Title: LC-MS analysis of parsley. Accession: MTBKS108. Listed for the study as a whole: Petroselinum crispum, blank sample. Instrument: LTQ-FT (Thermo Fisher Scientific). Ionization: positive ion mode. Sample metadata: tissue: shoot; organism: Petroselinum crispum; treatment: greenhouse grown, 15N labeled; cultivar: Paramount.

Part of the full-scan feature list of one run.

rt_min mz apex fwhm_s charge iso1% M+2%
38.70 449.238 2.9e4 11 - - -
38.70 209.153 2.6e4 9 - - -
38.70 794.455 2.5e4 11 1 43 -
38.73 652.358 4.4e4 12 1 31 -
38.73 571.279 3.7e4 12 1 22 24
38.75 645.256 6.1e4 14 1 24 -
38.75 404.228 3.9e4 16 1 14 28
38.75 829.205 3.8e4 10 1 28 12
38.78 547.297 5.4e4 15 1 26 -
38.78 569.279 3.1e4 15 - - -
38.78 404.155 3.0e4 12 1 19 -
38.78 757.220 2.8e4 12 1 34 -
38.81 385.243 6.9e4 13 1 18 -
38.81 382.207 5.6e4 15 1 20 -
38.81 549.125 3.8e4 16 1 28 -
38.81 650.057 2.9e4 5 - - -
38.81 613.943 2.3e4 7 - - -
38.84 595.166 7.4e4 17 1 27 -
38.87 355.098 4.2e4 13 - - -
38.87 581.615 4.0e4 45 - - -
38.87 372.223 3.5e4 15 - - -
38.87 650.039 2.8e4 14 - - -
38.87 690.664 2.6e4 30 - - -
38.91 482.260 7.4e4 15 1 17 -
38.91 354.176 3.5e4 19 1 13 -
38.91 183.086 2.7e4 31 - - -
38.91 450.197 2.6e4 35 1 27 -
38.91 538.286 2.5e4 15 1 26 -
38.94 581.621 3.2e4 14 - - -
38.94 284.170 3.0e4 15 - - -
38.94 363.165 2.4e4 15 1 17 -
38.94 613.933 2.4e4 14 - - -
38.98 365.103 3.7e4 8 - - -
38.98 650.044 2.8e4 17 - - -
39.01 372.205 7.3e4 19 1 13 -
39.01 309.136 3.4e4 17 - - -
39.01 522.219 3.2e4 17 1 24 -
39.01 451.124 2.6e4 19 1 25 -
39.04 389.217 5.0e4 35 1 21 -
39.07 638.360 1.0e5 15 1 29 -
39.07 463.140 9.8e4 13 1 21 -
39.07 521.259 4.9e4 13 1 28 -
39.07 575.250 2.5e4 19 1 31 -
39.10 561.218 4.9e4 15 1 21 -
39.10 661.307 3.1e4 13 1 37 -
39.10 582.276 2.6e4 15 1 36 -
39.12 726.412 7.7e4 13 1 30 10
39.12 460.312 6.8e4 15 1 21 -
39.12 665.375 5.4e4 9 1 35 -
39.12 536.274 4.8e4 17 - - -
39.12 315.180 3.0e4 15 - - -
39.12 997.298 2.6e4 11 1 48 -
39.12 526.239 2.4e4 25 - - -
39.15 453.210 6.3e4 15 1 16 -
39.15 371.228 3.9e4 15 1 17 -
39.15 650.051 2.4e4 28 - - -
39.18 483.280 4.3e4 13 1 24 -
39.22 526.250 1.1e5 34 1 24 -
39.26 622.274 4.1e4 16 1 20 -
39.26 438.197 2.6e4 20 - - -
39.29 521.202 4.2e4 16 1 26 -
39.29 430.229 2.7e4 14 - - -
39.32 535.109 1.2e5 14 1 23 -
39.32 556.239 4.2e4 16 - - -
39.36 714.189 3.4e4 14 1 35 -
39.36 422.202 2.7e4 23 1 24 -
39.42 859.215 8.0e4 12 1 40 14
39.42 404.228 7.7e4 16 1 20 -
39.42 432.259 5.2e4 16 1 21 -
39.42 562.271 4.2e4 14 1 19 -
39.42 813.210 4.1e4 14 1 43 -
39.42 369.191 3.4e4 10 1 22 -
39.42 339.092 2.9e4 26 1 19 -
39.42 613.923 2.4e4 41 - - -
39.46 790.423 8.3e4 12 1 45 -
39.46 786.413 4.9e4 12 1 36 -
39.46 595.167 4.2e4 23 1 32 -
39.46 613.250 3.9e4 12 1 24 -
39.46 526.220 2.9e4 22 - - -
39.49 681.167 7.0e4 14 1 29 -
39.49 866.440 5.9e4 12 1 38 -
39.49 607.313 4.4e4 12 - - -
39.49 631.260 4.4e4 14 1 34 -
39.49 519.244 3.6e4 14 1 29 -
39.49 648.287 3.5e4 12 1 35 -
39.49 442.265 3.4e4 14 1 28 -
39.53 445.207 3.5e4 19 1 20 -
39.53 183.086 2.9e4 43 - - -
39.53 650.032 2.6e4 16 - - -
39.53 485.192 2.4e4 35 1 26 -
39.56 625.177 5.2e4 11 1 28 -
39.56 581.609 3.0e4 18 - - -
39.56 425.093 2.8e4 24 1 21 -
39.60 479.213 5.4e4 25 1 25 6
39.60 465.233 3.1e4 15 1 26 -
39.60 389.217 3.0e4 14 - - -
39.60 689.282 2.4e4 11 1 25 -
39.63 550.177 1.0e5 20 1 28 -
39.63 615.305 3.3e4 11 - - -
39.63 549.124 2.8e4 19 1 30 -
39.66 565.119 3.2e4 13 1 29 -
39.66 569.281 2.5e4 14 1 31 37
39.68 379.176 4.5e4 14 1 16 -
39.68 499.239 3.6e4 23 1 22 -
39.68 526.227 3.3e4 21 - - -
39.68 650.042 3.1e4 21 - - -
39.68 613.930 2.7e4 19 - - -
39.71 581.617 2.9e4 32 - - -
39.74 395.150 1.1e5 10 1 17 -
39.74 701.266 2.6e4 14 1 36 -
39.77 496.239 4.4e4 33 1 16 -
39.77 478.229 3.3e4 27 - - -
39.80 451.215 4.5e4 15 1 17 15
39.80 501.174 4.3e4 21 1 26 -
39.80 446.251 4.2e4 19 - - -
39.80 581.605 3.0e4 14 - - -
39.80 526.218 2.8e4 8 - - -
39.80 650.029 2.7e4 18 - - -
39.83 679.224 1.1e5 16 1 32 7
39.87 314.217 7.9e4 16 1 11 -
39.87 429.270 5.2e4 14 1 19 -
39.87 591.323 4.9e4 12 1 28 -
39.87 629.279 4.6e4 14 1 30 -
39.87 714.261 4.1e4 17 1 37 -
39.87 536.180 2.9e4 18 - - -
39.87 526.208 2.7e4 32 - - -
39.87 613.909 2.4e4 8 - - -
39.87 341.099 2.4e4 10 1 24 -
39.91 352.160 5.9e4 21 - - -
39.91 636.381 5.7e4 14 1 26 -
39.91 608.333 4.4e4 14 1 25 -
39.94 770.439 2.7e4 13 1 41 -
39.97 522.219 8.9e4 16 1 21 -
39.97 441.233 4.6e4 14 1 21 -
40.01 406.244 8.8e4 16 1 21 -
40.01 463.188 4.0e4 8 2 44 -
40.01 565.119 3.6e4 12 1 35 -
40.01 681.167 2.9e4 14 1 33 -
40.04 682.386 6.3e4 14 1 27 -
40.04 449.280 3.8e4 12 1 23 -
40.08 485.129 4.1e4 22 1 22 -
40.08 517.228 3.0e4 14 1 28 -
40.08 528.265 2.7e4 16 1 28 -
40.08 502.156 2.4e4 21 - - -
40.11 447.223 5.1e4 16 1 22 -
40.14 465.233 1.0e5 16 1 22 -
40.14 526.228 6.2e4 13 1 23 -
40.14 631.260 3.7e4 16 1 36 -
40.14 580.300 3.2e4 11 1 20 -
40.14 581.621 2.8e4 38 - - -
40.17 783.162 5.8e4 15 1 33 -
40.17 416.249 5.2e4 15 1 16 -
40.17 666.301 2.4e4 13 1 27 -
40.20 183.086 2.5e4 34 - - -
40.23 400.218 9.7e4 16 1 14 -
40.27 497.236 8.2e4 12 1 18 5
40.27 504.338 7.8e4 14 1 26 -
40.27 508.203 3.0e4 18 1 27 -
40.27 649.324 2.7e4 16 1 33 -
40.30 813.209 3.6e4 16 1 38 -
40.33 398.202 5.0e4 14 1 18 -
40.33 522.182 2.5e4 20 1 28 -
40.37 499.239 7.8e4 16 1 25 -
40.37 621.182 4.8e4 12 1 34 -
40.37 353.163 4.0e4 14 1 14 -
40.37 651.339 3.9e4 12 1 28 -
40.37 627.156 3.7e4 12 1 35 -
40.37 516.265 2.5e4 14 - - -
40.40 416.231 1.1e5 14 1 16 -
40.40 384.223 4.8e4 14 1 15 -
40.40 650.049 2.3e4 16 - - -
40.43 571.224 8.1e4 18 1 24 -
40.43 588.250 4.3e4 16 1 20 -
40.43 404.119 3.1e4 15 1 25 -
40.47 415.254 3.9e4 15 1 22 -
40.47 433.171 3.7e4 17 1 19 -
40.47 538.213 2.5e4 23 - - -
40.50 521.202 1.2e5 15 1 27 8
40.50 594.370 8.7e4 11 1 27 -
40.50 341.138 5.6e4 13 1 25 11
40.50 521.187 3.6e4 23 - - -
40.50 468.208 3.0e4 15 1 20 -
40.50 503.191 2.9e4 15 1 32 62
40.50 491.213 2.7e4 15 1 28 -
40.50 609.203 2.7e4 15 1 24 -
40.53 562.177 4.0e4 17 1 25 -
40.53 606.297 2.9e4 13 1 17 -
40.53 183.086 2.6e4 50 - - -
40.56 328.197 9.9e4 7 - - -
40.56 757.219 3.5e4 11 1 34 -
40.56 413.108 3.2e4 17 - - -
40.59 447.223 3.9e4 15 1 25 -
40.62 434.202 3.1e4 15 1 29 -
40.62 870.470 2.7e4 9 1 43 -
40.65 581.607 4.0e4 20 - - -
40.65 526.217 4.0e4 22 - - -
40.65 650.029 3.4e4 22 - - -
40.65 613.918 3.0e4 20 - - -
40.65 480.460 2.6e4 15 - - -
40.65 690.654 2.6e4 33 - - -
